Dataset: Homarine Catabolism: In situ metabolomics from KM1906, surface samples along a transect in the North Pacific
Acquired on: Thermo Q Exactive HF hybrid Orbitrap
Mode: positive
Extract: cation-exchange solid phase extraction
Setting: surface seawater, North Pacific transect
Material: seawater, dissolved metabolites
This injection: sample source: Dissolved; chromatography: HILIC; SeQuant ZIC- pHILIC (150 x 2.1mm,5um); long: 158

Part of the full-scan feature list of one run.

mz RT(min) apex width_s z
142.939 14.39 6.4e5 10 -
262.888 14.39 4.5e5 7 -
100.076 14.39 2.1e5 48 -
183.965 14.39 1.7e5 9 -
382.837 14.39 1.2e5 7 -
130.159 14.40 1.7e5 45 -
139.123 14.40 1.5e5 38 -
95.050 14.43 1.6e5 86 -
61.040 14.45 3.3e5 28 -
141.001 14.45 2.9e5 287 -
75.056 14.47 2.2e5 159 -
119.069 14.50 1.8e5 406 -
712.954 14.51 1.3e5 15 1
250.988 14.56 3.1e6 279 -
111.092 14.56 1.6e5 10 1
133.028 14.57 8.5e5 15 -
248.022 14.57 5.0e5 15 -
593.004 14.57 2.2e5 13 1
478.010 14.57 2.0e5 12 -
707.998 14.57 1.9e5 11 1
363.016 14.57 1.9e5 15 -
230.995 14.57 1.4e5 15 -
98.072 14.64 1.9e5 14 -
597.960 14.64 1.5e5 17 1
482.966 14.64 1.3e5 19 -
252.977 14.66 2.6e5 21 -
367.971 14.66 1.3e5 19 -
137.983 14.69 3.1e5 25 -
257.933 14.72 2.2e5 10 -
100.076 14.72 1.9e5 31 -
382.837 14.72 1.4e5 6 -
142.939 14.74 6.7e5 11 -
262.888 14.74 4.7e5 8 -
183.965 14.74 1.5e5 11 -
220.916 14.74 1.2e5 29 -
240.957 14.77 1.1e5 10 -
164.921 14.78 5.4e5 12 -
272.970 14.80 1.2e5 187 -
204.913 14.80 1.1e5 11 -
61.040 14.87 3.2e5 26 -
